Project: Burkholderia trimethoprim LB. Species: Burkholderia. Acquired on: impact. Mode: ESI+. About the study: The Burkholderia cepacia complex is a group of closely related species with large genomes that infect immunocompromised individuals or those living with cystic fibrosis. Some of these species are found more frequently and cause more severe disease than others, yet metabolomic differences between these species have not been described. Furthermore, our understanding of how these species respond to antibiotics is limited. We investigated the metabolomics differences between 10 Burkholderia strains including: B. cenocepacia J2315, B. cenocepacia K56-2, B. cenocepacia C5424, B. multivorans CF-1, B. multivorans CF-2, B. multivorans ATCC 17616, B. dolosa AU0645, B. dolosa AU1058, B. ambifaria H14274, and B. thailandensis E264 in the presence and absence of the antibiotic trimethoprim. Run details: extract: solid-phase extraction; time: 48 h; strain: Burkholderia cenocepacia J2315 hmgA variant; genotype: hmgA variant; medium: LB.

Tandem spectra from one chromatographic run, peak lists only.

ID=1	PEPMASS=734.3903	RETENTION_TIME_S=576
70.0317	22
74.0268	10
82.0687	11
128.0764	66
130.0922	10
139.0567	100
145.1038	62
147.1197	17
197.1015	20
214.1290	20

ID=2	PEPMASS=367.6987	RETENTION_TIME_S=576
70.0318	44
82.0693	12
128.0763	43
139.0566	100
145.1040	50
147.1196	20
197.1013	24
214.1289	16
337.2539	20
352.1778	18

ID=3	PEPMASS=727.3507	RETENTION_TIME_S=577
70.0680	14
116.0758	15
183.1583	60
211.1550	30
326.2232	68
374.1796	100
375.1828	22
398.2615	22
402.1763	19
612.3221	16

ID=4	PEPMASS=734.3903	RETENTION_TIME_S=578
70.0318	24
74.0269	11
82.0688	13
128.0765	73
139.0566	100
140.0596	7
145.1039	70
147.1198	7
197.1015	22
214.1289	22

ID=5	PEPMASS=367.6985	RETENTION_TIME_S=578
70.0315	51
82.0688	16
128.0761	54
139.0564	100
145.1042	70
197.1014	30
214.1288	22
283.1540	18
337.2535	23
352.1784	20

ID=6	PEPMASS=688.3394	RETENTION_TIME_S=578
70.0682	28
116.0759	26
183.1581	85
211.1538	48
250.0730	33
268.0840	31
326.2231	100
335.1668	99
363.1635	29
573.3085	34

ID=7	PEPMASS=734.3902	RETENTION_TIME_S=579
70.0317	23
74.0268	12
82.0687	13
128.0764	77
139.0566	100
140.0598	7
145.1038	72
197.1014	22
214.1288	21
266.1265	7

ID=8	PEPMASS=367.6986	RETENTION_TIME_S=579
70.0317	62
95.0897	17
128.0764	52
139.0566	100
145.1039	59
197.1013	33
214.1289	20
283.1532	18
337.2541	19
352.1786	23

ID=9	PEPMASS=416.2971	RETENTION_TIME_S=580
84.0480	8
96.0484	32
107.0898	6
119.0908	100
120.0939	10
126.0608	28
144.0721	80
350.2847	13
380.2984	6
398.3099	23

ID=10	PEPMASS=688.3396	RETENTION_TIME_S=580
70.0681	30
116.0757	26
183.1576	90
211.1543	53
250.0732	32
268.0840	33
326.2231	98
335.1664	100
363.1622	32
573.3109	36

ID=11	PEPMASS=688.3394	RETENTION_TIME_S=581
70.0681	26
116.0758	23
183.1577	83
211.1540	45
250.0728	31
268.0847	29
326.2232	100
335.1665	98
363.1621	30
573.3096	32

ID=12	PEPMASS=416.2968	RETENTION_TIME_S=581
96.0487	8
97.0321	3
107.0898	4
119.0909	100
120.0936	11
126.0607	15
135.0854	7
144.0723	35
350.2851	6
398.3090	8

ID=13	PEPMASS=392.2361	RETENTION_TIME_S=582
70.0676	68
86.0996	17
130.0710	20
255.1251	52
283.1216	61
376.2773	100

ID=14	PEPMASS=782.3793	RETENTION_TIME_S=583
70.0682	11
229.1659	13
255.1250	17
275.1302	14
283.1215	100
284.1254	12
303.1276	37
344.1936	21
372.1902	17
665.3613	17

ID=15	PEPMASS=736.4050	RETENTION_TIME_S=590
70.0317	21
128.0761	27
129.1077	14
130.0919	21
139.0564	81
145.1039	26
147.1195	100
216.1442	61
268.1415	34
734.4323	33

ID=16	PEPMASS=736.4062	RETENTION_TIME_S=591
70.0319	16
84.0844	12
129.1083	11
130.0921	23
139.0564	57
147.1195	100
199.1177	11
216.1445	48
268.1421	24
734.4322	9

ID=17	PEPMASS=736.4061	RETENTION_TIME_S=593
70.0317	21
128.0762	22
130.0920	23
139.0564	68
145.1036	37
147.1194	100
214.1286	20
216.1443	52
268.1419	27
734.4313	31

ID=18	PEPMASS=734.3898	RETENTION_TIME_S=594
70.0316	31
128.0764	50
139.0564	90
145.1037	100
147.1196	45
197.1013	47
214.1285	51
216.1444	26
266.1259	23
268.1422	13

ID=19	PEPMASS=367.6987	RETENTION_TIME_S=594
70.0316	74
128.0763	47
139.0563	100
145.1038	76
147.1196	51
197.1008	71
214.1283	42
216.1436	23
283.1538	22
337.2530	37

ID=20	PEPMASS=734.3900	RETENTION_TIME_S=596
70.0317	28
127.0925	11
128.0763	53
139.0564	78
145.1037	100
147.1195	18
197.1011	50
214.1286	57
216.1443	11
266.1264	24

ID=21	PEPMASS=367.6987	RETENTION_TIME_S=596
70.0317	76
128.0761	61
139.0562	100
145.1040	74
147.1205	23
197.1009	73
214.1283	46
283.1531	28
337.2533	33
352.1776	20

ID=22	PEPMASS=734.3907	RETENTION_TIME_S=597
70.0317	27
127.0925	10
128.0765	52
139.0565	74
145.1038	100
196.1174	10
197.1013	49
214.1287	54
266.1265	25
335.1505	11

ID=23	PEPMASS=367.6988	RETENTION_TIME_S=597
70.0318	85
128.0759	71
139.0565	100
145.1039	99
197.1012	95
214.1287	50
266.1269	25
283.1530	31
337.2524	40
352.1785	20

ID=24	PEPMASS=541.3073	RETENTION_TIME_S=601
70.0315	99
84.0479	8
90.0588	28
95.0901	9
109.1056	8
141.0720	38
159.0836	100
337.2529	6
452.2857	70
453.2899	19

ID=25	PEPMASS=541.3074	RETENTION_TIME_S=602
70.0317	92
81.0734	6
90.0589	25
95.0898	6
141.0722	33
159.0836	100
160.0865	6
337.2521	6
452.2856	64
453.2895	14

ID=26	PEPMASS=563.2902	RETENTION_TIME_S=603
70.0680	41
171.1562	31
176.1518	40
245.1254	100
487.3047	72

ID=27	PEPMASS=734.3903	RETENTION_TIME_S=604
70.0315	21
128.0764	46
139.0565	76
145.1037	100
147.1195	9
197.1006	54
214.1290	90
216.1453	9
266.1262	36
335.1509	8

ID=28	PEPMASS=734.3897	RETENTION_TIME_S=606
70.0317	23
127.0925	12
128.0762	46
139.0564	81
145.1033	100
147.1200	13
197.1023	56
214.1290	74
266.1249	21
437.2120	12

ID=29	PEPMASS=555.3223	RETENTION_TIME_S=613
70.0317	34
70.0679	17
86.0638	17
87.0477	18
104.0752	100
173.0998	55
215.1490	76
216.1514	12
328.2392	13
452.2839	29

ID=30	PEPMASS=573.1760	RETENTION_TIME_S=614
83.0527	4
91.0581	35
119.0906	100
120.0942	11
261.0047	4
377.0724	16
455.1243	9
476.3315	9
495.1582	6

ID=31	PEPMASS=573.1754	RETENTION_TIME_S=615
83.0526	6
91.0587	30
119.0907	100
120.0939	9
163.0228	4
377.0739	15
455.1225	9
476.3342	6
495.1556	7

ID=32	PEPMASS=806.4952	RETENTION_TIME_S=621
319.2383	1
347.2354	4
391.2274	4
406.2749	100
407.2791	20
408.2815	3
422.2415	13
423.2540	27
424.2577	5
425.2596	1

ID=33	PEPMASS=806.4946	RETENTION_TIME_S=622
319.2390	1
347.2361	4
391.2277	4
406.2755	100
407.2790	21
408.2829	3
422.2422	12
423.2547	26
424.2580	6

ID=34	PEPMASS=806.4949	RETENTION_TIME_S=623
319.2396	1
347.2351	5
363.2310	1
391.2272	4
406.2751	100
407.2790	21
408.2808	2
422.2415	11
423.2541	25
424.2582	5

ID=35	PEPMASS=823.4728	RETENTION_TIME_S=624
319.2391	5
347.2356	18
348.2380	3
363.2318	3
391.2277	15
392.2318	3
422.2419	12
423.2549	100
424.2579	21
425.2615	3

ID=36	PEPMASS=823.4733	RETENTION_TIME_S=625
319.2388	5
347.2350	20
348.2393	3
363.2312	3
391.2275	15
392.2300	3
406.2746	4
422.2423	11
423.2545	100
424.2581	19

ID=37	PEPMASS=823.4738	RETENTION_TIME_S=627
319.2394	6
347.2364	21
391.2267	11
406.2752	18
407.2787	7
422.2410	35
423.2548	100
424.2583	22
437.2146	5

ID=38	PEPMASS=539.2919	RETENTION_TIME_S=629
70.0317	54
81.0733	5
95.0905	5
139.0560	100
140.0606	7
449.3211	7
452.2843	12

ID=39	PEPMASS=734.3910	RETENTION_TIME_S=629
70.0315	100
128.0769	57
139.0564	64
145.1035	54
197.1016	23
214.1288	26
310.2868	16
330.2579	18
337.2537	51
388.2653	22

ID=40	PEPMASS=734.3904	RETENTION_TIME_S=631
70.0315	100
82.0687	18
128.0759	49
139.0564	48
145.1032	57
197.1009	17
287.2137	17
310.2880	24
337.2531	35
388.2679	14

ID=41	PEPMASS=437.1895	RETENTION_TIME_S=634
70.0315	52
90.0586	40
121.1059	18
141.0715	31
159.0835	100
332.2349	23
350.2480	42

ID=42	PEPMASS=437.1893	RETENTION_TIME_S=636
70.0317	61
90.0585	41
121.1060	7
141.0717	19
159.0834	100
332.2369	23
350.2494	37
421.2890	7

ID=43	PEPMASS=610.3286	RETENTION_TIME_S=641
70.0315	69
139.0559	41
141.0722	38
159.0833	100
228.1078	26
348.2684	10
388.2669	7
452.2836	76
453.2866	21
521.3102	9

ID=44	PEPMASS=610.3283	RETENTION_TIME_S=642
70.0315	88
90.0585	9
95.0894	7
139.0558	49
141.0721	29
159.0833	100
228.1087	22
406.2765	7
452.2840	70
453.2878	16

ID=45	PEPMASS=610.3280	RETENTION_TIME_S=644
70.0314	84
95.0897	8
139.0559	49
141.0716	35
159.0832	100
228.1084	24
348.2709	12
388.2667	8
452.2846	76
453.2877	23

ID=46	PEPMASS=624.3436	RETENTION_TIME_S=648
70.0315	37
86.0636	16
104.0750	64
139.0562	26
173.0997	100
174.1024	8
242.1240	19
348.2720	7
452.2844	55
453.2871	14

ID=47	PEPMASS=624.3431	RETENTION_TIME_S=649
70.0314	43
86.0636	18
87.0482	6
104.0748	76
139.0558	30
173.0995	100
174.1030	8
242.1234	14
452.2838	49
453.2869	10

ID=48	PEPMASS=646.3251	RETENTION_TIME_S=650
139.0551	9
152.0388	10
195.0821	100
196.0854	8
221.0621	14
372.2692	11
398.2483	23
467.2706	8
542.3430	12
570.3381	14

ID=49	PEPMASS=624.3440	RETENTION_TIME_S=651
70.0316	45
86.0638	18
87.0474	8
104.0750	76
139.0562	30
173.0994	100
174.1025	7
242.1241	15
452.2849	41
453.2886	10

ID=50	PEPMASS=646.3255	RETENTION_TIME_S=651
152.0378	13
195.0824	100
221.0634	19
370.2517	10
372.2668	11
398.2468	16
442.2405	12
467.2736	8
542.3462	10
570.3420	15

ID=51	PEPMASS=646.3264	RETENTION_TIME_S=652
152.0381	14
195.0820	100
221.0632	13
370.2515	11
372.2693	10
398.2461	12
442.2422	9
467.2746	10
542.3442	9
570.3381	15

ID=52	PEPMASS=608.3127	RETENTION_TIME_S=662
70.0313	36
95.0889	6
139.0562	100
140.0598	6
208.0811	9
226.0924	8
337.2531	8
348.2690	8
452.2838	27
453.2855	6

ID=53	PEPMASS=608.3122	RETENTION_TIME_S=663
70.0313	37
95.0890	6
109.1056	5
139.0559	100
140.0586	6
208.0808	10
226.0923	7
337.2503	6
348.2682	6
452.2843	21

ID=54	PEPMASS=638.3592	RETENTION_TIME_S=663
70.0315	22
100.0796	10
101.0641	13
118.0911	90
139.0559	18
187.1154	100
188.1196	11
256.1403	15
452.2829	40
453.2871	11

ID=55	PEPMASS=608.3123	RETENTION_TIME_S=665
70.0314	37
139.0558	100
140.0585	6
208.0812	8
226.0907	7
337.2540	7
348.2668	6
452.2848	24
453.2875	6
590.3350	5

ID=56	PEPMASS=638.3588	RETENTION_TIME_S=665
70.0314	28
100.0798	11
101.0644	9
118.0909	97
139.0562	16
187.1153	100
188.1191	11
256.1404	16
452.2840	46
453.2865	12

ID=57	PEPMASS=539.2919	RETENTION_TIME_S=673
70.0314	100
95.0892	11
109.1055	12
113.0750	13
139.0554	54
157.0669	31
337.2518	39
348.2700	12
452.2821	56
453.2869	14

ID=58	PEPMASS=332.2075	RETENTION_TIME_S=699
81.0729	20
93.0729	22
277.2285	100
278.2310	24
307.2072	25

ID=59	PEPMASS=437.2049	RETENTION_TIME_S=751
186.0140	24
195.0200	36
204.9892	32
222.9994	25
261.0533	54
279.0646	45
279.1182	34
297.0758	36
298.1437	63
307.1496	100

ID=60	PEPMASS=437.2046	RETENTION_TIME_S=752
186.0140	22
195.0201	32
204.9886	31
217.0616	21
261.0533	53
279.0644	46
279.1178	29
297.0763	33
298.1437	54
307.1495	100
